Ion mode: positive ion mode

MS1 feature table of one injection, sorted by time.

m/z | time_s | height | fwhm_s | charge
597.488 | 960 | 1.2e2 | 8 | -
702.532 | 960 | 1.1e2 | 26 | -
670.570 | 960 | 1.1e2 | 15 | -
584.479 | 960 | 1.1e2 | 7 | -
640.547 | 960 | 8.2e1 | 3 | -
514.412 | 960 | 8.1e1 | 10 | -
716.552 | 960 | 6.9e1 | 9 | -
707.495 | 960 | 5.6e1 | 7 | -
509.367 | 960 | 6.3e1 | 5 | -
506.454 | 961 | 1.7e2 | 11 | -
473.366 | 961 | 1.4e2 | 12 | -
632.590 | 961 | 1.4e2 | 5 | -
450.381 | 961 | 9.8e1 | 15 | -
486.391 | 961 | 6.7e1 | 5 | -
435.358 | 961 | 1.7e2 | 53 | -
544.461 | 961 | 1.2e2 | 5 | -
285.294 | 961 | 1.2e2 | 6 | -
581.469 | 961 | 1.1e2 | 10 | -
490.421 | 961 | 1.0e2 | 3 | -
483.365 | 961 | 8.1e1 | 12 | -
486.382 | 961 | 7.4e1 | 9 | -
676.654 | 961 | 7.0e1 | 5 | -
351.264 | 961 | 6.4e1 | 16 | -
223.987 | 961 | 5.2e1 | 9 | -
368.304 | 961 | 4.5e1 | 8 | -
615.505 | 962 | 1.6e2 | 11 | -
453.400 | 962 | 1.5e2 | 42 | -
518.448 | 962 | 1.5e2 | 32 | -
467.413 | 962 | 1.4e2 | 16 | -
591.541 | 962 | 1.4e2 | 9 | -
527.429 | 962 | 1.3e2 | 6 | -
617.569 | 962 | 1.0e2 | 9 | -
273.164 | 962 | 7.2e1 | 11 | -
790.581 | 962 | 6.1e1 | 5 | -
413.370 | 962 | 5.3e1 | 4 | -
691.664 | 962 | 4.3e1 | 4 | -
625.633 | 962 | 4.1e1 | 4 | -
532.465 | 962 | 1.7e2 | 10 | -
606.586 | 962 | 1.6e2 | 7 | -
660.622 | 962 | 8.9e1 | 15 | -
500.400 | 962 | 6.6e1 | 4 | -
112.085 | 962 | 3.7e1 | 6 | -
639.671 | 962 | 3.4e1 | 5 | -
526.517 | 963 | 1.3e2 | 5 | -
632.598 | 963 | 1.3e2 | 5 | -
396.331 | 963 | 1.3e2 | 25 | -
648.620 | 963 | 1.2e2 | 6 | -
652.648 | 963 | 1.1e2 | 4 | -
514.419 | 963 | 7.4e1 | 10 | -
679.577 | 963 | 5.6e1 | 5 | -
384.336 | 963 | 3.7e1 | 5 | -
437.370 | 963 | 1.5e2 | 23 | -
438.373 | 963 | 1.4e2 | 11 | -
631.542 | 963 | 1.1e2 | 5 | -
472.368 | 963 | 6.3e1 | 6 | -
352.294 | 963 | 5.4e1 | 14 | -
428.401 | 963 | 4.4e1 | 4 | -
693.585 | 963 | 4.4e1 | 3 | -
515.416 | 964 | 1.5e2 | 10 | -
448.365 | 964 | 9.8e1 | 21 | -
646.613 | 964 | 9.6e1 | 3 | -
397.335 | 964 | 8.9e1 | 32 | -
621.593 | 964 | 8.3e1 | 8 | -
528.536 | 964 | 6.0e1 | 34 | -
711.580 | 964 | 5.5e1 | 8 | -
630.470 | 964 | 5.3e1 | 7 | -
327.258 | 964 | 4.7e1 | 6 | -
706.702 | 964 | 4.0e1 | 4 | -
737.608 | 964 | 3.3e1 | 4 | -
423.353 | 964 | 1.5e2 | 8 | -
481.438 | 964 | 1.3e2 | 7 | -
512.401 | 964 | 1.3e2 | 5 | -
628.539 | 964 | 1.3e2 | 5 | -
636.615 | 964 | 1.3e2 | 6 | -
690.668 | 964 | 6.2e1 | 15 | -
556.573 | 964 | 5.4e1 | 13 | -
710.611 | 964 | 5.2e1 | 8 | -
621.419 | 964 | 4.8e1 | 4 | -
406.334 | 964 | 4.3e1 | 3 | -
585.481 | 965 | 1.4e2 | 9 | -
597.500 | 965 | 1.3e2 | 6 | -
466.409 | 965 | 1.3e2 | 23 | -
497.475 | 965 | 1.3e2 | 7 | -
498.492 | 965 | 1.2e2 | 16 | -
408.352 | 965 | 7.4e1 | 16 | -
790.592 | 965 | 7.2e1 | 3 | -
678.662 | 965 | 6.3e1 | 5 | -
293.278 | 965 | 5.7e1 | 6 | -
723.596 | 965 | 5.0e1 | 5 | -
282.272 | 965 | 4.6e1 | 9 | -
555.446 | 965 | 1.4e2 | 19 | -
453.401 | 965 | 1.4e2 | 7 | -
527.421 | 965 | 1.3e2 | 3 | -
452.397 | 965 | 1.3e2 | 5 | -
443.332 | 965 | 1.2e2 | 42 | -
462.383 | 965 | 9.7e1 | 32 | -
511.390 | 965 | 9.0e1 | 3 | -
556.563 | 965 | 6.8e1 | 10 | -
623.616 | 965 | 6.5e1 | 4 | -
182.959 | 965 | 6.2e1 | 4 | -
503.417 | 966 | 1.7e2 | 22 | -
479.412 | 966 | 1.7e2 | 4 | -
565.535 | 966 | 1.5e2 | 12 | -
494.454 | 966 | 1.4e2 | 4 | -
512.504 | 966 | 1.3e2 | 14 | -
365.282 | 966 | 1.1e2 | 58 | -
583.483 | 966 | 1.1e2 | 8 | -
455.413 | 966 | 1.0e2 | 3 | -
471.359 | 966 | 1.0e2 | 10 | -
450.388 | 966 | 9.9e1 | 5 | -
681.439 | 966 | 9.5e1 | 6 | -
353.283 | 966 | 9.0e1 | 15 | -
674.636 | 966 | 8.8e1 | 11 | -
676.660 | 966 | 7.5e1 | 5 | -
697.577 | 966 | 7.2e1 | 9 | -
672.624 | 966 | 6.2e1 | 5 | -
349.272 | 966 | 6.1e1 | 9 | -
472.372 | 966 | 5.4e1 | 4 | -
711.605 | 966 | 5.4e1 | 6 | -
727.596 | 966 | 4.6e1 | 2 | -
610.179 | 966 | 3.4e1 | 5 | -
478.421 | 966 | 1.3e2 | 13 | -
541.431 | 966 | 1.2e2 | 6 | -
584.485 | 966 | 1.2e2 | 6 | -
427.383 | 966 | 1.1e2 | 23 | -
684.590 | 966 | 9.7e1 | 10 | -
644.491 | 966 | 7.8e1 | 4 | -
469.343 | 966 | 7.3e1 | 3 | -
341.280 | 966 | 6.0e1 | 5 | -
378.294 | 966 | 5.2e1 | 5 | -
517.436 | 967 | 1.7e2 | 10 | -
622.605 | 967 | 1.4e2 | 4 | -
613.518 | 967 | 1.2e2 | 10 | -
502.410 | 967 | 9.7e1 | 9 | -
610.615 | 967 | 9.1e1 | 8 | -
623.521 | 967 | 8.7e1 | 4 | -
456.439 | 967 | 6.8e1 | 12 | -
313.234 | 967 | 6.4e1 | 58 | -
413.377 | 967 | 5.4e1 | 5 | -
605.546 | 968 | 1.5e2 | 4 | -
581.564 | 968 | 1.4e2 | 18 | -
553.413 | 968 | 1.2e2 | 11 | -
504.438 | 968 | 1.2e2 | 5 | -
366.308 | 968 | 1.0e2 | 7 | -
751.500 | 968 | 4.3e1 | 6 | -
571.471 | 968 | 1.7e2 | 23 | -
467.405 | 968 | 1.5e2 | 4 | -
438.381 | 968 | 1.5e2 | 9 | -
558.477 | 968 | 1.4e2 | 8 | -
425.374 | 968 | 1.2e2 | 5 | -
581.571 | 968 | 9.1e1 | 6 | -
460.362 | 968 | 7.8e1 | 14 | -
441.400 | 968 | 7.6e1 | 3 | -
500.397 | 968 | 7.6e1 | 4 | -
429.315 | 968 | 7.5e1 | 11 | -
527.527 | 968 | 7.2e1 | 5 | -
413.277 | 968 | 5.0e1 | 6 | -
500.500 | 968 | 4.6e1 | 5 | -
702.684 | 968 | 4.4e1 | 3 | -
485.483 | 968 | 3.7e1 | 5 | -
195.120 | 968 | 3.6e1 | 10 | -
587.492 | 969 | 1.6e2 | 13 | -
672.571 | 969 | 1.3e2 | 3 | -
627.527 | 969 | 1.0e2 | 3 | -
568.456 | 969 | 8.7e1 | 6 | -
525.400 | 969 | 7.9e1 | 6 | -
375.266 | 969 | 7.6e1 | 20 | -
371.277 | 969 | 6.2e1 | 3 | -
412.363 | 969 | 5.9e1 | 6 | -
481.340 | 969 | 5.3e1 | 7 | -
284.907 | 969 | 3.6e1 | 3 | -
599.499 | 969 | 1.4e2 | 17 | -
648.627 | 969 | 1.3e2 | 8 | -
363.272 | 969 | 8.7e1 | 11 | -
581.460 | 969 | 7.0e1 | 4 | -
621.409 | 969 | 5.3e1 | 4 | -
186.979 | 969 | 5.3e1 | 15 | -
707.483 | 969 | 4.4e1 | 5 | -
481.428 | 970 | 1.6e2 | 25 | -
646.587 | 970 | 1.3e2 | 3 | -
577.536 | 970 | 1.3e2 | 8 | -
409.345 | 970 | 1.1e2 | 29 | -
595.585 | 970 | 1.0e2 | 4 | -
643.522 | 970 | 9.7e1 | 6 | -
431.327 | 970 | 7.4e1 | 21 | -
625.643 | 970 | 4.6e1 | 5 | -
424.360 | 970 | 1.5e2 | 52 | -
591.550 | 970 | 1.4e2 | 9 | -
585.480 | 970 | 1.3e2 | 3 | -
483.360 | 970 | 6.3e1 | 3 | -
790.588 | 970 | 6.3e1 | 8 | -
692.685 | 970 | 5.9e1 | 6 | -
742.597 | 970 | 5.1e1 | 4 | -
721.554 | 970 | 5.0e1 | 6 | -
384.342 | 970 | 4.0e1 | 6 | -
611.625 | 970 | 3.8e1 | 3 | -
545.458 | 971 | 1.7e2 | 7 | -
451.387 | 971 | 1.6e2 | 25 | -
620.589 | 971 | 1.4e2 | 4 | -
512.405 | 971 | 1.3e2 | 10 | -
596.600 | 971 | 9.3e1 | 5 | -
393.310 | 971 | 7.6e1 | 26 | -
744.574 | 971 | 5.4e1 | 9 | -
724.610 | 971 | 5.0e1 | 7 | -
704.684 | 971 | 4.5e1 | 3 | -
579.537 | 971 | 1.6e2 | 5 | -
453.397 | 971 | 1.4e2 | 9 | -
628.532 | 971 | 1.4e2 | 9 | -
490.416 | 971 | 1.1e2 | 16 | -
483.446 | 971 | 9.9e1 | 5 | -
651.535 | 971 | 7.3e1 | 2 | -
739.595 | 971 | 3.8e1 | 4 | -
565.525 | 972 | 1.4e2 | 4 | -
504.431 | 972 | 1.2e2 | 11 | -
656.561 | 972 | 1.1e2 | 3 | -
627.516 | 972 | 9.9e1 | 3 | -
609.500 | 972 | 9.8e1 | 5 | -
434.354 | 972 | 7.7e1 | 15 | -
407.332 | 972 | 7.4e1 | 8 | -
610.510 | 972 | 7.2e1 | 6 | -
716.542 | 972 | 7.1e1 | 12 | -
705.557 | 972 | 5.1e1 | 5 | -
569.468 | 972 | 1.2e2 | 11 | -
659.522 | 972 | 1.2e2 | 8 | -
673.567 | 972 | 9.6e1 | 5 | -
655.544 | 972 | 9.4e1 | 13 | -
456.431 | 972 | 6.0e1 | 3 | -
635.625 | 972 | 6.0e1 | 5 | -
617.523 | 973 | 1.7e2 | 7 | -
492.431 | 973 | 1.3e2 | 18 | -
452.390 | 973 | 1.2e2 | 12 | -
629.523 | 973 | 1.2e2 | 6 | -
526.518 | 973 | 1.2e2 | 6 | -
589.532 | 973 | 1.1e2 | 5 | -
640.554 | 973 | 1.0e2 | 5 | -
565.435 | 973 | 7.1e1 | 3 | -
688.655 | 973 | 6.4e1 | 15 | -
638.537 | 973 | 5.6e1 | 6 | -
215.121 | 973 | 3.5e1 | 11 | -
556.447 | 973 | 1.6e2 | 21 | -
545.464 | 973 | 1.6e2 | 3 | -
565.533 | 973 | 1.5e2 | 13 | -
671.563 | 973 | 9.5e1 | 4 | -
539.416 | 973 | 8.0e1 | 6 | -
674.516 | 973 | 6.9e1 | 4 | -
715.576 | 973 | 6.5e1 | 5 | -
542.554 | 973 | 6.4e1 | 11 | -
541.546 | 973 | 5.7e1 | 7 | -
395.331 | 973 | 5.0e1 | 3 | -
665.663 | 973 | 4.5e1 | 5 | -
479.416 | 974 | 1.7e2 | 18 | -
620.594 | 974 | 1.6e2 | 6 | -
560.489 | 974 | 1.6e2 | 4 | -
618.580 | 974 | 1.5e2 | 4 | -
438.376 | 974 | 1.4e2 | 18 | -
499.391 | 974 | 1.4e2 | 33 | -
585.492 | 974 | 1.4e2 | 5 | -
541.425 | 974 | 1.3e2 | 5 | -
660.609 | 974 | 1.2e2 | 4 | -
497.385 | 974 | 9.3e1 | 4 | -
355.290 | 974 | 8.5e1 | 25 | -
319.292 | 974 | 7.9e1 | 7 | -
354.284 | 974 | 7.7e1 | 22 | -
182.961 | 974 | 5.1e1 | 11 | -
284.289 | 974 | 4.6e1 | 4 | -
523.851 | 974 | 3.6e1 | 4 | -
487.380 | 974 | 1.7e2 | 46 | -
546.482 | 974 | 1.7e2 | 21 | -
437.372 | 974 | 1.6e2 | 21 | -
501.398 | 974 | 1.5e2 | 8 | -
473.368 | 974 | 1.4e2 | 20 | -
650.641 | 974 | 1.3e2 | 27 | -
636.617 | 974 | 1.2e2 | 4 | -
619.578 | 974 | 1.2e2 | 7 | -
657.541 | 974 | 1.1e2 | 7 | -
643.534 | 974 | 1.1e2 | 3 | -
469.346 | 974 | 8.4e1 | 4 | -
711.591 | 974 | 7.9e1 | 3 | -
434.350 | 974 | 7.0e1 | 9 | -
402.288 | 974 | 6.0e1 | 10 | -
690.673 | 974 | 5.9e1 | 4 | -
141.983 | 974 | 3.5e1 | 4 | -
539.514 | 975 | 1.3e2 | 7 | -
598.501 | 975 | 1.3e2 | 8 | -
597.494 | 975 | 1.3e2 | 6 | -
646.598 | 975 | 1.1e2 | 10 | -
700.553 | 975 | 9.2e1 | 3 | -
669.541 | 975 | 9.0e1 | 9 | -
499.492 | 975 | 4.5e1 | 5 | -
534.484 | 975 | 1.7e2 | 4 | -
559.469 | 975 | 1.7e2 | 8 | -
577.527 | 975 | 1.5e2 | 3 | -
495.447 | 975 | 1.5e2 | 24 | -
634.611 | 975 | 1.5e2 | 23 | -
603.519 | 975 | 1.4e2 | 3 | -
544.454 | 975 | 1.2e2 | 2 | -
448.363 | 975 | 9.6e1 | 4 | -
483.455 | 975 | 9.0e1 | 5 | -
460.363 | 975 | 7.0e1 | 3 | -
695.578 | 975 | 6.7e1 | 7 | -
412.370 | 975 | 6.5e1 | 18 | -
103.956 | 975 | 5.1e1 | 18 | -
195.120 | 975 | 4.1e1 | 7 | -
459.353 | 976 | 1.6e2 | 30 | -
530.443 | 976 | 1.4e2 | 22 | -
662.635 | 976 | 1.1e2 | 11 | -
627.529 | 976 | 1.0e2 | 3 | -
476.400 | 976 | 1.0e2 | 8 | -
526.528 | 976 | 9.1e1 | 3 | -
363.277 | 976 | 8.7e1 | 3 | -
338.338 | 976 | 6.5e1 | 5 | -
381.318 | 976 | 6.4e1 | 11 | -
651.524 | 976 | 6.3e1 | 4 | -
403.287 | 976 | 5.5e1 | 3 | -
458.350 | 976 | 5.4e1 | 10 | -
702.680 | 976 | 4.1e1 | 6 | -
610.170 | 976 | 3.6e1 | 5 | -
424.356 | 976 | 1.3e2 | 7 | -
631.518 | 976 | 1.3e2 | 5 | -
377.287 | 976 | 1.2e2 | 51 | -
397.339 | 976 | 8.3e1 | 7 | -
652.547 | 976 | 7.0e1 | 3 | -
405.315 | 976 | 4.9e1 | 8 | -
351.269 | 976 | 4.5e1 | 3 | -
322.288 | 976 | 4.0e1 | 5 | -
514.416 | 977 | 7.7e1 | 5 | -
429.310 | 977 | 7.5e1 | 6 | -
392.299 | 977 | 5.5e1 | 10 | -
413.282 | 977 | 5.2e1 | 6 | -
598.604 | 977 | 4.3e1 | 4 | -
498.391 | 977 | 1.4e2 | 44 | -
611.513 | 977 | 1.2e2 | 7 | -
607.580 | 977 | 1.2e2 | 4 | -
489.331 | 977 | 7.2e1 | 6 | -
500.400 | 977 | 6.8e1 | 6 | -
663.458 | 977 | 6.4e1 | 6 | -
470.460 | 977 | 6.1e1 | 4 | -
327.254 | 977 | 3.9e1 | 3 | -
543.442 | 978 | 1.7e2 | 27 | -
494.449 | 978 | 1.5e2 | 22 | -
480.431 | 978 | 1.4e2 | 17 | -
629.187 | 978 | 1.1e2 | 4 | -
539.417 | 978 | 7.6e1 | 4 | -
102.088 | 978 | 7.3e1 | 9 | -
217.101 | 978 | 7.1e1 | 43 | -
642.204 | 978 | 6.6e1 | 5 | -
556.569 | 978 | 6.0e1 | 6 | -
481.332 | 978 | 4.0e1 | 4 | -
547.482 | 978 | 1.7e2 | 5 | -
467.414 | 978 | 1.6e2 | 8 | -
618.584 | 978 | 1.5e2 | 3 | -
512.405 | 978 | 1.4e2 | 14 | -
630.567 | 978 | 1.2e2 | 3 | -
439.385 | 978 | 1.1e2 | 4 | -
593.468 | 978 | 8.5e1 | 3 | -
653.545 | 978 | 8.3e1 | 3 | -
371.099 | 978 | 5.6e1 | 3 | -
140.996 | 978 | 4.4e1 | 14 | -
513.408 | 979 | 1.5e2 | 59 | -
582.581 | 979 | 1.4e2 | 29 | -
436.372 | 979 | 1.1e2 | 19 | -
630.188 | 979 | 1.0e2 | 4 | -
581.472 | 979 | 8.1e1 | 4 | -
408.349 | 979 | 7.5e1 | 13 | -
149.023 | 979 | 4.7e1 | 6 | -
542.440 | 979 | 1.4e2 | 3 | -
453.393 | 979 | 1.3e2 | 4 | -
544.454 | 979 | 1.2e2 | 13 | -
656.560 | 979 | 1.2e2 | 6 | -
685.568 | 979 | 9.0e1 | 7 | -
313.230 | 979 | 5.8e1 | 6 | -
549.496 | 980 | 1.6e2 | 6 | -
613.506 | 980 | 1.3e2 | 10 | -
448.369 | 980 | 9.8e1 | 11 | -
422.353 | 980 | 9.7e1 | 14 | -
568.454 | 980 | 9.1e1 | 4 | -
688.526 | 980 | 5.8e1 | 6 | -
541.540 | 980 | 5.5e1 | 5 | -
615.502 | 980 | 1.7e2 | 13 | -
554.552 | 980 | 1.5e2 | 10 | -
425.368 | 980 | 1.4e2 | 75 | -
621.564 | 980 | 1.3e2 | 6 | -
541.439 | 980 | 1.2e2 | 5 | -
697.440 | 980 | 1.1e2 | 6 | -
657.556 | 980 | 1.0e2 | 7 | -
671.548 | 980 | 1.0e2 | 3 | -
714.591 | 980 | 9.9e1 | 9 | -
593.568 | 980 | 9.2e1 | 4 | -
651.643 | 980 | 5.3e1 | 3 | -
731.574 | 980 | 4.4e1 | 5 | -
611.170 | 980 | 4.1e1 | 5 | -
559.472 | 981 | 1.7e2 | 8 | -
556.445 | 981 | 1.6e2 | 10 | -
551.512 | 981 | 1.6e2 | 7 | -
697.431 | 981 | 1.3e2 | 5 | -
670.571 | 981 | 1.0e2 | 4 | -
526.525 | 981 | 9.4e1 | 3 | -
698.602 | 981 | 9.2e1 | 10 | -
610.498 | 981 | 8.1e1 | 4 | -
726.621 | 981 | 6.2e1 | 3 | -
